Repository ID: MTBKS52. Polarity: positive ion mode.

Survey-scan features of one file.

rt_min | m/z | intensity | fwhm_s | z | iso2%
17.51 | 571.478 | 2.2e1 | 5 | - | -
17.52 | 632.607 | 9.4e1 | 8 | - | -
17.52 | 720.710 | 5.2e1 | 8 | - | -
17.52 | 700.649 | 5.1e1 | 7 | - | -
17.52 | 615.555 | 4.8e1 | 4 | - | -
17.52 | 691.673 | 4.1e1 | 3 | - | -
17.52 | 685.623 | 3.2e1 | 8 | - | -
17.53 | 618.575 | 8.9e1 | 3 | - | -
17.53 | 624.632 | 8.3e1 | 7 | - | -
17.53 | 562.519 | 7.7e1 | 3 | - | -
17.53 | 550.528 | 6.9e1 | 17 | - | -
17.53 | 522.488 | 5.4e1 | 22 | - | -
17.53 | 663.648 | 5.4e1 | 12 | - | -
17.53 | 611.613 | 5.2e1 | 6 | - | -
17.53 | 659.611 | 4.6e1 | 15 | - | -
17.53 | 675.632 | 4.6e1 | 6 | - | -
17.53 | 639.544 | 2.9e1 | 10 | - | -
17.53 | 571.486 | 2.8e1 | 4 | - | -
17.53 | 530.463 | 2.5e1 | 4 | - | -
17.53 | 443.321 | 2.5e1 | 4 | - | -
17.53 | 772.754 | 2.1e1 | 6 | - | -
17.54 | 265.959 | 9.0e1 | 5 | - | -
17.54 | 644.594 | 7.2e1 | 10 | - | -
17.54 | 652.663 | 7.0e1 | 14 | - | -
17.54 | 602.546 | 5.9e1 | 4 | - | -
17.54 | 273.165 | 4.8e1 | 7 | - | -
17.54 | 586.521 | 4.0e1 | 15 | - | -
17.54 | 528.549 | 3.1e1 | 6 | - | -
17.54 | 494.459 | 2.8e1 | 7 | 1 | -
17.54 | 496.479 | 2.6e1 | 3 | - | -
17.55 | 638.636 | 8.4e1 | 7 | - | -
17.55 | 552.539 | 8.3e1 | 11 | - | -
17.55 | 616.574 | 7.8e1 | 7 | - | -
17.55 | 672.634 | 6.3e1 | 8 | - | -
17.55 | 628.569 | 5.9e1 | 17 | - | -
17.55 | 551.519 | 4.3e1 | 10 | - | -
17.55 | 215.123 | 3.2e1 | 14 | - | -
17.55 | 511.495 | 2.1e1 | 3 | - | -
17.56 | 646.608 | 9.4e1 | 15 | - | -
17.56 | 592.570 | 9.3e1 | 20 | - | -
17.56 | 566.559 | 8.8e1 | 12 | - | -
17.56 | 610.609 | 8.5e1 | 3 | - | -
17.56 | 581.569 | 5.9e1 | 3 | - | -
17.56 | 561.505 | 3.6e1 | 4 | - | -
17.56 | 802.768 | 3.2e1 | 3 | - | -
17.56 | 662.643 | 8.3e1 | 21 | - | -
17.56 | 554.550 | 6.6e1 | 12 | - | -
17.56 | 588.538 | 5.9e1 | 22 | - | -
17.56 | 686.652 | 5.3e1 | 6 | - | -
17.56 | 565.539 | 5.3e1 | 6 | - | -
17.56 | 637.639 | 5.3e1 | 10 | - | -
17.56 | 575.523 | 4.1e1 | 6 | - | -
17.56 | 549.508 | 3.4e1 | 4 | - | -
17.56 | 555.570 | 3.1e1 | 11 | - | -
17.57 | 604.567 | 8.3e1 | 19 | - | -
17.57 | 674.644 | 7.7e1 | 24 | - | -
17.57 | 607.587 | 7.6e1 | 31 | - | -
17.57 | 562.527 | 6.6e1 | 15 | - | -
17.57 | 692.696 | 6.4e1 | 10 | 1 | -
17.57 | 631.585 | 6.2e1 | 14 | - | -
17.57 | 595.584 | 5.7e1 | 13 | - | -
17.57 | 560.507 | 4.2e1 | 10 | - | -
17.57 | 728.681 | 3.6e1 | 3 | - | -
17.57 | 182.188 | 3.6e1 | 16 | - | -
17.57 | 599.527 | 3.2e1 | 5 | - | -
17.57 | 797.518 | 3.0e1 | 4 | - | -
17.57 | 715.671 | 2.8e1 | 4 | - | -
17.57 | 823.518 | 2.8e1 | 14 | - | -
17.57 | 514.534 | 2.3e1 | 7 | - | -
17.57 | 541.548 | 2.3e1 | 5 | - | -
17.58 | 441.296 | 5.6e1 | 7 | - | -
17.58 | 563.523 | 4.3e1 | 19 | - | -
17.58 | 710.658 | 4.2e1 | 3 | - | -
17.58 | 613.532 | 4.1e1 | 16 | - | -
17.58 | 714.676 | 3.7e1 | 3 | - | -
17.58 | 558.488 | 2.8e1 | 4 | - | -
17.58 | 480.444 | 2.5e1 | 4 | - | -
17.59 | 660.620 | 7.5e1 | 5 | - | -
17.59 | 688.652 | 5.6e1 | 3 | - | -
17.59 | 617.557 | 5.2e1 | 4 | - | -
17.59 | 698.659 | 3.7e1 | 3 | - | -
17.59 | 539.525 | 3.5e1 | 6 | - | -
17.59 | 758.741 | 2.2e1 | 5 | - | -
17.60 | 100.111 | 9.3e1 | 3 | - | -
17.60 | 413.258 | 4.0e1 | 8 | - | -
17.60 | 572.501 | 3.7e1 | 4 | - | -
17.60 | 569.566 | 2.8e1 | 5 | - | -
17.60 | 506.461 | 2.2e1 | 6 | - | -
17.60 | 611.512 | 2.1e1 | 7 | - | -
17.61 | 129.987 | 5.6e1 | 20 | - | -
17.61 | 105.956 | 4.6e1 | 3 | - | -
17.61 | 102.126 | 4.4e1 | 10 | - | -
17.61 | 186.146 | 3.6e1 | 7 | - | -
17.61 | 326.872 | 3.5e1 | 3 | - | -
17.61 | 498.493 | 2.5e1 | 11 | - | -
17.61 | 492.450 | 2.0e1 | 3 | - | -
17.61 | 773.791 | 3.0e1 | 7 | - | -
17.62 | 629.558 | 3.8e1 | 5 | - | -
17.62 | 671.610 | 3.2e1 | 6 | - | -
17.62 | 841.786 | 3.0e1 | 11 | - | -
17.63 | 668.596 | 4.1e1 | 5 | - | -
17.63 | 959.557 | 3.1e1 | 6 | - | -
17.64 | 722.687 | 4.6e1 | 6 | - | -
17.64 | 553.554 | 3.0e1 | 4 | - | -
17.64 | 229.140 | 2.8e1 | 3 | - | -
17.64 | 766.716 | 2.5e1 | 11 | - | -
17.65 | 578.558 | 7.4e1 | 4 | - | -
17.65 | 666.800 | 5.1e1 | 7 | - | -
17.65 | 709.697 | 3.5e1 | 5 | - | -
17.65 | 711.680 | 2.9e1 | 3 | - | -
17.65 | 557.475 | 2.6e1 | 5 | - | -
17.65 | 559.488 | 2.2e1 | 3 | - | -
17.66 | 620.594 | 9.1e1 | 3 | - | -
17.66 | 624.619 | 9.1e1 | 4 | - | -
17.66 | 469.920 | 8.3e1 | 13 | - | -
17.66 | 694.665 | 6.7e1 | 8 | - | -
17.66 | 690.656 | 6.5e1 | 3 | - | -
17.66 | 1217.760 | 3.4e1 | 8 | - | -
17.66 | 599.519 | 3.2e1 | 5 | - | -
17.66 | 653.571 | 2.9e1 | 5 | - | -
17.66 | 294.937 | 2.5e1 | 3 | - | -
17.66 | 839.822 | 2.4e1 | 6 | - | -
17.66 | 871.771 | 2.3e1 | 5 | - | -
17.67 | 802.782 | 6.7e1 | 11 | - | -
17.67 | 1178.756 | 6.1e1 | 9 | - | -
17.67 | 720.686 | 5.7e1 | 14 | - | -
17.67 | 661.632 | 4.8e1 | 4 | - | -
17.67 | 750.705 | 2.8e1 | 6 | - | -
17.67 | 940.789 | 2.5e1 | 3 | - | -
17.67 | 542.564 | 2.1e1 | 4 | - | -
17.67 | 462.843 | 2.0e1 | 3 | - | -
17.67 | 676.653 | 7.1e1 | 11 | - | -
17.67 | 938.758 | 5.7e1 | 10 | - | -
17.67 | 732.700 | 4.2e1 | 7 | - | -
17.67 | 584.596 | 2.8e1 | 5 | - | -
17.67 | 1181.733 | 2.4e1 | 6 | - | -
17.67 | 1043.797 | 2.2e1 | 7 | - | -
17.68 | 663.643 | 5.8e1 | 13 | - | -
17.68 | 649.629 | 5.2e1 | 7 | - | -
17.68 | 574.515 | 4.7e1 | 3 | - | -
17.68 | 682.626 | 4.7e1 | 6 | - | -
17.68 | 1074.732 | 4.6e1 | 11 | - | -
17.68 | 1210.701 | 4.5e1 | 8 | - | -
17.68 | 1142.717 | 4.0e1 | 11 | - | -
17.68 | 1222.728 | 2.8e1 | 8 | - | -
17.68 | 909.799 | 2.7e1 | 3 | - | -
17.68 | 551.528 | 2.6e1 | 5 | - | -
17.68 | 1045.758 | 2.4e1 | 7 | - | -
17.68 | 1618.642 | 2.1e1 | 4 | - | -
17.69 | 741.865 | 8.1e1 | 6 | - | -
17.69 | 734.780 | 6.3e1 | 5 | - | -
17.69 | 673.879 | 6.2e1 | 6 | - | -
17.69 | 870.768 | 6.1e1 | 8 | - | -
17.69 | 877.846 | 5.4e1 | 4 | - | -
17.69 | 1006.738 | 5.2e1 | 4 | - | -
17.69 | 696.645 | 4.3e1 | 8 | - | -
17.69 | 1149.787 | 3.7e1 | 6 | - | -
17.69 | 1278.706 | 3.5e1 | 5 | - | -
17.69 | 684.642 | 3.4e1 | 6 | - | -
17.69 | 673.638 | 2.8e1 | 6 | - | -
17.69 | 1317.699 | 2.3e1 | 7 | - | -
17.70 | 1042.788 | 9.7e1 | 7 | - | -
17.70 | 618.579 | 7.4e1 | 8 | - | -
17.70 | 1110.775 | 7.1e1 | 8 | - | -
17.70 | 809.860 | 6.4e1 | 5 | - | -
17.70 | 702.666 | 5.7e1 | 9 | - | -
17.70 | 1013.813 | 5.1e1 | 8 | - | -
17.70 | 609.453 | 4.9e1 | 4 | - | -
17.70 | 642.580 | 4.9e1 | 12 | - | -
17.70 | 684.631 | 4.7e1 | 6 | 1 | -
17.70 | 1081.787 | 4.1e1 | 3 | - | -
17.70 | 1346.681 | 3.4e1 | 6 | - | -
17.70 | 1285.759 | 3.3e1 | 5 | - | -
17.71 | 605.894 | 6.5e1 | 7 | - | -
17.71 | 644.607 | 6.3e1 | 6 | - | -
17.71 | 674.648 | 5.6e1 | 4 | - | -
17.71 | 1246.745 | 5.2e1 | 6 | - | -
17.71 | 714.666 | 4.7e1 | 5 | - | -
17.71 | 1221.735 | 4.4e1 | 12 | - | -
17.71 | 655.588 | 4.2e1 | 8 | - | -
17.71 | 273.168 | 3.7e1 | 5 | - | -
17.71 | 585.497 | 2.9e1 | 3 | - | -
17.71 | 1450.707 | 2.7e1 | 6 | - | -
17.71 | 584.610 | 2.5e1 | 4 | - | -
17.72 | 974.800 | 9.8e1 | 10 | 1 | -
17.72 | 622.618 | 9.8e1 | 10 | - | -
17.72 | 590.554 | 7.7e1 | 11 | - | -
17.72 | 630.585 | 6.9e1 | 7 | - | -
17.72 | 619.585 | 6.2e1 | 4 | - | -
17.72 | 945.827 | 5.3e1 | 12 | - | -
17.72 | 666.818 | 3.4e1 | 4 | - | -
17.72 | 1217.792 | 2.9e1 | 7 | - | -
17.72 | 1113.759 | 2.6e1 | 7 | - | -
17.72 | 537.904 | 5.7e1 | 8 | - | -
17.72 | 741.853 | 5.5e1 | 4 | - | -
17.72 | 536.514 | 4.2e1 | 3 | - | -
17.72 | 683.617 | 3.6e1 | 8 | - | -
17.72 | 671.596 | 3.3e1 | 4 | - | -
17.72 | 756.698 | 3.0e1 | 5 | - | -
17.72 | 512.503 | 2.9e1 | 5 | - | -
17.72 | 1414.651 | 2.5e1 | 5 | - | -
17.72 | 796.770 | 2.2e1 | 4 | - | -
17.73 | 636.634 | 9.6e1 | 7 | - | -
17.73 | 906.820 | 9.5e1 | 5 | - | -
17.73 | 632.601 | 7.9e1 | 6 | - | -
17.73 | 1006.751 | 4.7e1 | 9 | - | -
17.73 | 615.547 | 4.6e1 | 15 | - | -
17.73 | 641.558 | 4.5e1 | 7 | - | -
17.73 | 567.566 | 3.7e1 | 10 | - | -
17.73 | 539.535 | 3.0e1 | 3 | - | -
17.73 | 542.561 | 2.8e1 | 5 | - | -
17.73 | 598.819 | 2.7e1 | 7 | - | -
17.73 | 639.650 | 2.6e1 | 5 | - | -
17.73 | 242.924 | 2.6e1 | 3 | - | -
17.73 | 229.136 | 2.4e1 | 4 | - | -
17.73 | 940.788 | 2.1e1 | 4 | - | -
17.74 | 580.572 | 8.2e1 | 9 | - | -
17.74 | 576.539 | 6.6e1 | 8 | - | -
17.74 | 809.849 | 6.1e1 | 5 | - | -
17.74 | 614.555 | 5.5e1 | 7 | - | -
17.74 | 548.504 | 5.0e1 | 11 | - | -
17.74 | 538.529 | 4.8e1 | 7 | - | -
17.74 | 601.533 | 4.5e1 | 15 | - | -
17.74 | 573.506 | 3.8e1 | 9 | - | -
17.74 | 510.499 | 3.3e1 | 8 | - | -
17.74 | 537.514 | 2.7e1 | 6 | - | -
17.74 | 922.799 | 2.3e1 | 5 | - | -
17.75 | 648.631 | 9.0e1 | 6 | - | -
17.75 | 664.647 | 7.7e1 | 7 | - | -
17.75 | 660.631 | 7.5e1 | 14 | - | -
17.75 | 673.872 | 6.0e1 | 2 | - | -
17.75 | 635.614 | 6.0e1 | 9 | - | -
17.75 | 401.932 | 5.8e1 | 14 | - | -
17.75 | 605.566 | 5.2e1 | 8 | - | -
17.75 | 577.538 | 4.8e1 | 9 | - | -
17.75 | 589.532 | 4.7e1 | 4 | - | -
17.75 | 625.638 | 4.4e1 | 6 | - | -
17.75 | 870.777 | 4.3e1 | 4 | - | -
17.75 | 622.424 | 3.1e1 | 4 | - | -
17.75 | 558.500 | 2.8e1 | 12 | - | -
17.75 | 839.839 | 2.8e1 | 6 | - | -
17.75 | 519.451 | 2.0e1 | 7 | - | -
17.76 | 608.596 | 9.3e1 | 10 | 1 | -
17.76 | 566.552 | 7.3e1 | 4 | - | -
17.76 | 664.664 | 7.0e1 | 4 | - | -
17.76 | 621.594 | 6.9e1 | 4 | - | -
17.76 | 617.568 | 6.4e1 | 10 | - | -
17.76 | 602.553 | 6.1e1 | 10 | - | -
17.76 | 567.550 | 4.6e1 | 5 | - | -
17.76 | 698.651 | 4.6e1 | 5 | - | -
17.76 | 599.516 | 4.4e1 | 3 | - | -
17.76 | 659.611 | 4.1e1 | 9 | - | -
17.76 | 726.686 | 2.7e1 | 3 | - | -
17.77 | 616.568 | 7.5e1 | 8 | - | -
17.77 | 578.557 | 7.1e1 | 6 | - | -
17.77 | 579.554 | 5.9e1 | 5 | - | -
17.77 | 631.584 | 5.3e1 | 7 | - | -
17.77 | 555.562 | 2.6e1 | 4 | - | -
17.77 | 545.477 | 2.0e1 | 4 | - | -
17.78 | 620.602 | 9.5e1 | 7 | - | -
17.78 | 610.611 | 9.0e1 | 10 | 1 | -
17.78 | 618.586 | 7.8e1 | 5 | - | -
17.78 | 638.633 | 6.8e1 | 10 | - | -
17.78 | 568.574 | 6.3e1 | 6 | - | -
17.78 | 536.506 | 5.3e1 | 4 | - | -
17.78 | 575.517 | 4.2e1 | 3 | - | -
17.78 | 627.547 | 3.8e1 | 9 | - | -
17.78 | 675.643 | 3.6e1 | 3 | - | -
17.78 | 549.503 | 2.9e1 | 5 | - | -
17.78 | 215.124 | 2.6e1 | 5 | - | -
17.78 | 326.875 | 2.3e1 | 6 | - | -
17.78 | 518.468 | 2.1e1 | 5 | - | -
17.78 | 596.596 | 8.7e1 | 5 | - | -
17.78 | 676.662 | 7.7e1 | 4 | - | -
17.78 | 552.544 | 7.3e1 | 14 | - | -
17.78 | 692.694 | 6.4e1 | 3 | - | -
17.78 | 647.613 | 6.2e1 | 5 | - | -
17.78 | 682.642 | 4.8e1 | 5 | - | -
17.78 | 524.513 | 4.8e1 | 10 | - | -
17.78 | 670.602 | 4.2e1 | 5 | - | -
17.78 | 563.523 | 3.9e1 | 2 | - | -
17.78 | 677.678 | 3.2e1 | 4 | - | -
17.78 | 803.788 | 2.5e1 | 8 | - | -
17.79 | 650.645 | 8.6e1 | 3 | - | -
17.79 | 646.618 | 8.1e1 | 9 | - | -
17.79 | 645.593 | 5.3e1 | 12 | - | -
17.79 | 643.581 | 5.3e1 | 5 | - | -
17.79 | 637.632 | 5.0e1 | 4 | - | -
17.79 | 539.521 | 4.2e1 | 6 | - | -
17.79 | 559.482 | 3.8e1 | 8 | - | -
17.79 | 547.486 | 3.5e1 | 10 | - | -
17.82 | 113.014 | 9.4e1 | 2 | - | -
17.82 | 302.893 | 9.4e1 | 2 | - | -
17.82 | 250.864 | 7.1e1 | 2 | - | -
17.82 | 271.887 | 6.8e1 | 4 | - | -
17.82 | 404.799 | 3.8e1 | 4 | - | -
17.82 | 281.909 | 3.6e1 | 3 | - | -
17.82 | 101.506 | 3.3e1 | 3 | - | -
17.83 | 284.908 | 8.7e1 | 3 | - | -
17.83 | 300.890 | 7.1e1 | 3 | - | -
17.83 | 117.960 | 6.8e1 | 3 | - | -
17.83 | 138.977 | 4.5e1 | 6 | - | -
17.83 | 178.990 | 3.5e1 | 5 | - | -
17.83 | 313.271 | 2.5e1 | 3 | - | -
17.83 | 303.881 | 8.7e1 | 3 | - | -
17.83 | 358.805 | 6.4e1 | 3 | - | -
17.83 | 467.264 | 3.3e1 | 3 | - | -
17.84 | 169.977 | 6.0e1 | 16 | - | -
17.84 | 195.998 | 2.4e1 | 5 | - | -
17.85 | 155.973 | 2.3e1 | 3 | - | -
17.86 | 446.712 | 4.4e1 | 4 | - | -
17.86 | 114.969 | 3.5e1 | 3 | - | -
17.86 | 137.961 | 2.3e1 | 5 | - | -
17.87 | 165.982 | 5.9e1 | 6 | - | -
17.87 | 125.964 | 4.6e1 | 5 | - | -
17.87 | 429.731 | 2.9e1 | 6 | - | -
17.87 | 240.885 | 2.6e1 | 3 | - | -
17.87 | 426.755 | 2.5e1 | 4 | - | -
17.87 | 126.965 | 2.5e1 | 4 | - | -
17.87 | 525.683 | 2.4e1 | 5 | - | -
17.88 | 353.829 | 8.6e1 | 5 | - | -
17.88 | 253.905 | 7.7e1 | 5 | - | -
17.88 | 314.813 | 3.8e1 | 5 | - | -
17.88 | 212.883 | 3.3e1 | 4 | - | -
17.88 | 546.648 | 3.0e1 | 5 | - | -
17.88 | 430.727 | 2.2e1 | 3 | - | -
17.88 | 280.911 | 2.2e1 | 4 | - | -
17.89 | 341.805 | 9.5e1 | 5 | 1 | -
17.89 | 370.827 | 3.6e1 | 4 | - | -
17.89 | 397.728 | 2.9e1 | 5 | - | -
17.89 | 215.885 | 2.6e1 | 5 | - | -
17.89 | 355.833 | 2.4e1 | 5 | - | -
17.89 | 239.889 | 7.4e1 | 6 | - | -
17.89 | 254.913 | 7.1e1 | 4 | - | -
17.89 | 214.892 | 3.0e1 | 5 | - | -
17.90 | 125.968 | 2.9e1 | 5 | - | -
17.90 | 359.807 | 2.1e1 | 4 | - | -
17.91 | 153.000 | 2.2e1 | 4 | - | -
17.92 | 303.879 | 8.7e1 | 6 | - | -
17.92 | 171.994 | 5.9e1 | 3 | - | -
17.92 | 420.786 | 3.6e1 | 3 | - | -
17.92 | 453.774 | 3.1e1 | 5 | - | -
17.92 | 110.518 | 2.9e1 | 4 | - | -
17.92 | 434.704 | 2.1e1 | 5 | - | -
17.93 | 156.969 | 4.2e1 | 12 | - | -
17.93 | 126.961 | 2.7e1 | 6 | - | -
17.93 | 117.935 | 2.6e1 | 5 | - | -
17.94 | 246.864 | 3.1e1 | 4 | - | -
17.94 | 145.930 | 4.4e1 | 9 | - | -
17.97 | 147.967 | 6.9e1 | 13 | - | -
17.97 | 350.864 | 3.3e1 | 7 | - | -
17.97 | 133.971 | 2.6e1 | 12 | - | -
17.97 | 223.985 | 2.1e1 | 5 | - | -
17.98 | 112.957 | 5.1e1 | 17 | - | -
17.98 | 310.845 | 4.1e1 | 3 | - | -
17.98 | 236.945 | 3.8e1 | 3 | - | -
17.98 | 309.839 | 3.1e1 | 3 | - | -
17.98 | 263.869 | 3.1e1 | 8 | - | -
17.98 | 287.885 | 2.9e1 | 3 | - | -
17.98 | 127.455 | 2.1e1 | 12 | - | -
17.99 | 210.924 | 5.0e1 | 10 | - | -
17.99 | 426.844 | 2.1e1 | 4 | - | -
18.00 | 139.960 | 4.4e1 | 4 | - | -
18.00 | 386.825 | 4.1e1 | 9 | - | -
18.00 | 385.819 | 5.6e1 | 9 | - | -
18.01 | 185.958 | 4.2e1 | 6 | - | -
18.02 | 414.741 | 5.4e1 | 23 | - | -
18.02 | 287.891 | 3.6e1 | 5 | - | -
18.04 | 334.872 | 6.1e1 | 8 | - | -
18.04 | 144.983 | 2.8e1 | 7 | - | -
18.04 | 117.935 | 2.3e1 | 9 | - | -
18.05 | 410.772 | 2.9e1 | 5 | - | -
18.05 | 139.965 | 5.8e1 | 7 | - | -
18.05 | 338.840 | 4.4e1 | 14 | - | -
18.06 | 110.518 | 2.9e1 | 9 | - | -
18.06 | 185.918 | 2.3e1 | 5 | - | -
18.07 | 159.966 | 5.5e1 | 30 | - | -
18.07 | 165.447 | 4.9e1 | 12 | - | -
18.07 | 115.966 | 3.9e1 | 19 | - | -
18.07 | 241.886 | 3.9e1 | 7 | - | -
18.07 | 223.909 | 2.4e1 | 15 | - | -
18.08 | 414.736 | 5.3e1 | 4 | - | -
18.09 | 115.964 | 3.7e1 | 5 | - | -
18.10 | 236.945 | 2.1e1 | 9 | - | -
18.11 | 169.978 | 2.3e1 | 6 | - | -
18.11 | 363.787 | 2.5e1 | 5 | - | -
18.12 | 305.869 | 4.0e1 | 3 | - | -
18.12 | 144.933 | 2.0e1 | 12 | - | -
18.13 | 111.971 | 9.5e1 | 15 | - | -
18.13 | 275.889 | 2.6e1 | 4 | - | -
18.16 | 234.946 | 5.5e1 | 9 | - | -
18.17 | 145.929 | 4.1e1 | 5 | - | -
18.18 | 293.844 | 4.8e1 | 19 | - | -
18.18 | 143.960 | 3.8e1 | 15 | - | -
18.18 | 408.783 | 3.6e1 | 12 | - | -
18.22 | 259.887 | 3.8e1 | 10 | - | -
18.22 | 363.788 | 2.2e1 | 2 | - | -
18.22 | 410.768 | 2.1e1 | 4 | - | -
18.23 | 287.886 | 6.0e1 | 13 | - | -
18.24 | 182.984 | 6.5e1 | 6 | - | -
